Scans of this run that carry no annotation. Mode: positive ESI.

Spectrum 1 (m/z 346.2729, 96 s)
# +++ [50-100%]
329.0044 346.2722
# ++ [15-50%]
98.9858
# + [0-15%]
161.1362 174.9924 176.9870 187.1079 187.1465 251.0018 252.9976 329.1985 329.2592

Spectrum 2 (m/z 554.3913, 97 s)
# +++ [50-100%]
496.3393
# + [0-15%]
184.0733 478.3289 554.3909

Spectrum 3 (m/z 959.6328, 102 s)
# +++ [50-100%]
339.2871 480.3082
# + [0-15%]
462.2954

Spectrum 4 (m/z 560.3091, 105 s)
# +++ [50-100%]
560.3071
# ++ [15-50%]
501.2357
# + [0-15%]
104.1094 133.0858 261.2243 305.2433 403.2394 439.1874 477.0314 480.4082 500.2387 504.2804 543.3901 558.5152

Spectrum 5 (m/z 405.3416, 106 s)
# +++ [50-100%]
405.3452
# ++ [15-50%]
332.2557
# + [0-15%]
81.0748 123.1164 177.1158 266.2095 286.2549 314.2511 345.1985 387.3145

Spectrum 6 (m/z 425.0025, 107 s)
# +++ [50-100%]
407.3345
# ++ [15-50%]
85.0277 133.0853 239.1496 343.1796 365.2558 407.2502 408.3422
# + [0-15%]
57.0721 81.0707 88.1133 89.0606 144.1018 149.0235 221.1230 240.1535 277.0305 304.2146 338.2064 365.1878 365.2755 415.7995 422.9908

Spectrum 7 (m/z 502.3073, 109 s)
# +++ [50-100%]
459.2468
# ++ [15-50%]
441.2379
# + [0-15%]
339.2897 443.2564

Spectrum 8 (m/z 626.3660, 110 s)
# +++ [50-100%]
542.3232 626.3644
# ++ [15-50%]
590.3439
# + [0-15%]
188.0913 220.0353 276.0631 464.3147 524.3125 544.3315 572.3311 608.3519

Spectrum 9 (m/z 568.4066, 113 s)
# +++ [50-100%]
510.3519
# ++ [15-50%]
184.0727 568.4101
# + [0-15%]
492.3431

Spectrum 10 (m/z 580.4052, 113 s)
# +++ [50-100%]
522.3528
# ++ [15-50%]
580.4052
# + [0-15%]
184.0730 457.2026 459.2064 504.3426 518.2523 520.2609

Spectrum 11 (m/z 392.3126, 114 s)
# +++ [50-100%]
392.3134
# ++ [15-50%]
149.0234 262.1784
# + [0-15%]
71.0888 81.0210 88.1173 94.0261 121.0286 150.0266 167.0315 192.1384 207.1530 221.1744 236.1635 250.1809 261.1686 271.9364 276.1929 280.1626 290.2061 309.1473 319.1875 319.2428 332.0112 357.2536 374.3016 375.2292 375.3072

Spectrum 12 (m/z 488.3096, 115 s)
# +++ [50-100%]
470.3497 488.3150
# ++ [15-50%]
471.3250
# + [0-15%]
188.0917 233.1868 316.2956 316.3034 334.3192 359.2024 427.0738 428.1595 429.2918 429.3071 445.2428 452.3252 453.3351 470.2938 486.7550

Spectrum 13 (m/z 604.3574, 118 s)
# +++ [50-100%]
604.3609
# ++ [15-50%]
524.4492
# + [0-15%]
88.1132 119.0846 133.0900 162.9458 419.3574 441.3015 460.2874 483.2006 483.2207 507.2073 507.4380 532.3283 544.2888 559.7866 563.2750 569.4031

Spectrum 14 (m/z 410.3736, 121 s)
# +++ [50-100%]
410.3748
# ++ [15-50%]
59.0630
# + [0-15%]
84.0807 88.1135 132.1395 149.0276 225.0930 239.1526 281.2105 322.3181 352.3208 375.2479 393.2688 393.3123 393.3492

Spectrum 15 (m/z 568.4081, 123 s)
# +++ [50-100%]
510.3539
# ++ [15-50%]
568.4041
# + [0-15%]
184.0729 492.3428

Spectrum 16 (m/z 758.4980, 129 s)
# +++ [50-100%]
441.2067 502.2591 758.5002
# + [0-15%]
459.2165

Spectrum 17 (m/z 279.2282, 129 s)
# +++ [50-100%]
98.9759 149.0221 158.9962 159.0323 201.0455
# ++ [15-50%]
219.0537
# + [0-15%]
57.0740 173.0524 205.0855 219.0209 219.0919

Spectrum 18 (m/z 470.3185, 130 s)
# +++ [50-100%]
427.2775 470.3196
# ++ [15-50%]
409.2677
# + [0-15%]
161.0176 329.3053 347.3120

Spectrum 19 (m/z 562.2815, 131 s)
# +++ [50-100%]
441.2064 502.2558
# ++ [15-50%]
562.2840
# + [0-15%]
459.2172 503.2507

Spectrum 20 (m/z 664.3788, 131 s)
# +++ [50-100%]
664.3774
# ++ [15-50%]
647.3517
# + [0-15%]
105.0674 259.1661 265.1129 295.1241 374.2938 464.3213 517.2302 527.2847 527.3163 535.2286 549.4940 558.2057 568.2646 568.2932 573.2770 603.1965 604.4208 646.3735

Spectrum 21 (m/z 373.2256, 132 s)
# +++ [50-100%]
295.1930
# ++ [15-50%]
313.3302 355.2225
# + [0-15%]
245.2275 246.2297 264.2463 284.2707 290.1082 312.3295 313.1674 313.1913 315.1670 332.2737 338.2628 355.2058 355.2571 356.1942 356.2920

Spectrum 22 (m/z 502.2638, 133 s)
# +++ [50-100%]
441.2068 502.2676
# + [0-15%]
104.1130 339.2851 379.2551 443.2428 443.2643 459.2404 471.7347

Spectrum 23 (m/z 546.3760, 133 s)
# +++ [50-100%]
487.2782
# ++ [15-50%]
146.9814 341.3060

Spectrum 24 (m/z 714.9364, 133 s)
# +++ [50-100%]
464.3122
# ++ [15-50%]
292.2990 459.2065 714.9390
# + [0-15%]
310.3036 403.1907 441.2145 502.2614 595.2141 613.2075 625.2693 655.3994 656.2570

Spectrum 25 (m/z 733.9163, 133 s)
# +++ [50-100%]
533.2394 712.5541

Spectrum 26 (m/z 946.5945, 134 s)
# +++ [50-100%]
845.6195
# ++ [15-50%]
464.3101 886.6100
# + [0-15%]
341.2945 482.3232 483.3373 649.4032 690.2151 690.3691 884.4326 886.4174 886.5677 886.6401 905.6253 905.6666 928.5842 929.6232

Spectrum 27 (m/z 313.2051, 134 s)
# +++ [50-100%]
295.1931
# ++ [15-50%]
91.0551 149.0229
# + [0-15%]
205.0881 313.2044

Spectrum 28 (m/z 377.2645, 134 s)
# +++ [50-100%]
377.2644
# ++ [15-50%]
256.9645 295.1938
# + [0-15%]
313.2025 317.1836 335.1847 336.2214 359.2078

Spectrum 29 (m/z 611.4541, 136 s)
# +++ [50-100%]
295.1939 551.4325
# + [0-15%]
313.2051 355.2183 524.3682 611.4579

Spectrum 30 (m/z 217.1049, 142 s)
# +++ [50-100%]
217.1064
# ++ [15-50%]
98.9754 157.0167
# + [0-15%]
59.0618 155.0692 159.0353 173.0754 173.0860 175.9807 182.1300 199.1023 199.1272 200.1391

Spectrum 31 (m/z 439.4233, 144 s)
# +++ [50-100%]
321.2087
# + [0-15%]
88.1128 239.1466 267.2952 379.1701 379.2501 381.2247 421.2847 422.2783 422.3546 439.4247

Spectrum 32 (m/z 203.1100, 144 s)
# +++ [50-100%]
101.0077 143.0581 203.1101
# ++ [15-50%]
82.9990 102.1302 142.0804
# + [0-15%]
60.0471 83.0119 102.0920 143.0275 161.1030 161.9650

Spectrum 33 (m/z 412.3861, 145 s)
# +++ [50-100%]
100.1126 376.3195 412.3859
# ++ [15-50%]
88.1148
# + [0-15%]
59.0578 59.0666 83.0900 85.0288 88.1231 227.1265 325.2901 329.1210 353.1936 376.3462

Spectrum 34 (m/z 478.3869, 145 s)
# +++ [50-100%]
88.1135 478.3802
# ++ [15-50%]
418.1916
# + [0-15%]
88.0781 306.3129 336.1859 460.3205

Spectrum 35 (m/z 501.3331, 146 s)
# +++ [50-100%]
501.3390
# ++ [15-50%]
321.2061
# + [0-15%]
375.9602 375.9753 381.2362 441.1647 441.2418 441.2841 483.1660

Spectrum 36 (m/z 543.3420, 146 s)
# +++ [50-100%]
543.3453
# + [0-15%]
84.0787 104.1081 125.0065 162.9495 240.1044 316.9490 341.3059 395.1806 395.1968 437.1732 439.1763 439.1999 447.2283 459.2045 483.1827 483.2079 483.2886 503.2427 504.7987 506.2855 506.3495 506.3661 513.8040 541.6098

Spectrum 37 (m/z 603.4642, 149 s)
# +++ [50-100%]
321.2052 603.4648
# ++ [15-50%]
542.2177
# + [0-15%]
348.2775 395.1775 473.3632 479.1848 541.2125 542.2341

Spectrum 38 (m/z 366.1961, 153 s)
# +++ [50-100%]
88.1132 279.0928
# ++ [15-50%]
201.0469 366.1931
# + [0-15%]
181.0725 223.1000 223.1171 245.2328 265.1687 279.0707 283.2062 324.1723 324.1977 349.2935 349.3060

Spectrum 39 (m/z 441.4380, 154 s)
# +++ [50-100%]
88.1136 321.2090 441.4414
# + [0-15%]
172.9432 314.2035 354.3483 381.2254 381.2617 383.3178

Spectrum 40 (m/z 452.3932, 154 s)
# +++ [50-100%]
435.3673 452.3880
# ++ [15-50%]
239.1488
# + [0-15%]
88.1176 89.0582 102.1304 133.0856 177.1099 233.1485 235.1364 280.2984 280.3155 293.1728 298.3107 392.1751 393.2827 399.3377 417.3433 417.3534 434.3061 435.2967

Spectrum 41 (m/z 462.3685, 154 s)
# +++ [50-100%]
184.0734 462.3697
# ++ [15-50%]
341.0161 445.1132
# + [0-15%]
88.1103 97.0712 100.1146 124.9968 147.0599 166.0564 319.1439 325.0407 341.0368 367.3323 379.2129 389.3335 427.2276 429.0991 444.2619

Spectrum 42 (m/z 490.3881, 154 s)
# +++ [50-100%]
100.1138 490.3853
# ++ [15-50%]
472.3189
# + [0-15%]
83.0873 88.1138 129.0527 283.1872 310.2084 318.3209 336.3192 429.2078 430.2436 449.3636 449.3815 455.3437 473.1602

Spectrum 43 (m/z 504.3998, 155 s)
# +++ [50-100%]
504.4034
# + [0-15%]
60.0850 85.0304 88.1147 121.1008 199.1447 201.1440 281.1779 327.2512 341.3098 381.3142 407.3331 443.2392 443.2703 444.2159 444.2515 444.3006 461.2570 469.3336 469.3563 502.7078

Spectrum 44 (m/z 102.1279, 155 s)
# +++ [50-100%]
60.0480 102.1298
# ++ [15-50%]
60.0846
# + [0-15%]
58.0690

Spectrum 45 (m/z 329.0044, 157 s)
# +++ [50-100%]
98.9849 252.9948 329.0029
# ++ [15-50%]
174.9922 176.9901
# + [0-15%]
80.9769 88.1136 100.0775 177.0055 250.9929 251.0079 294.2024 311.2843 311.3068 312.2977 312.3161

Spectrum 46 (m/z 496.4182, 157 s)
# +++ [50-100%]
496.4194
# ++ [15-50%]
184.0724 283.1720 393.2890 452.3647 479.4017
# + [0-15%]
88.1107 89.0589 100.1133 127.0394 133.0860 177.1144 185.0895 283.1919 331.3087 355.3240 393.2992 393.3170 437.3088 452.3969 455.3011 461.3965 479.3817 479.4996

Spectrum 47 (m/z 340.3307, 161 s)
# +++ [50-100%]
59.0634 340.3314
# ++ [15-50%]
211.0926
# + [0-15%]
88.1167 98.9804 102.1303 171.0710 281.1614 282.2768 322.2307 323.1963 323.2494

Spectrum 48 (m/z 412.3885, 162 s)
# +++ [50-100%]
412.3902
# ++ [15-50%]
59.0621 100.1139
# + [0-15%]
88.1127 171.1161 208.1755 325.2216 325.2835 352.3216 371.2217 395.2334 395.2492 395.3507

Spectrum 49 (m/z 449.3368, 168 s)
# +++ [50-100%]
449.3410
# ++ [15-50%]
59.0631
# + [0-15%]
88.1143 218.1533 277.1354 295.3162 366.1989 366.2126 368.3237 376.3222 388.9223 389.2646 389.3635 396.2996 432.3401 443.2326

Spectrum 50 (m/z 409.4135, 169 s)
# +++ [50-100%]
409.4160
# + [0-15%]
57.0711 58.0669 58.0753 88.1134 113.1319 123.1198 127.0820 140.1413 149.0251 150.0256 150.0385 167.0359 195.1229 222.1799 250.1740 251.1853 308.1628 322.2179 325.1852 349.0671 351.1984 392.2913

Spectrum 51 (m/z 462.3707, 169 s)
# +++ [50-100%]
462.3674
# + [0-15%]
73.0465 86.0965 88.1158 100.1090 102.1253 124.9987 184.0759 207.0319 313.0100 341.0154 429.0975 445.1194 445.3344

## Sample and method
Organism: Mus musculus
Enos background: +/+
Health: diabetic
Genotype: db/db
Material: sciatic nerve
Study: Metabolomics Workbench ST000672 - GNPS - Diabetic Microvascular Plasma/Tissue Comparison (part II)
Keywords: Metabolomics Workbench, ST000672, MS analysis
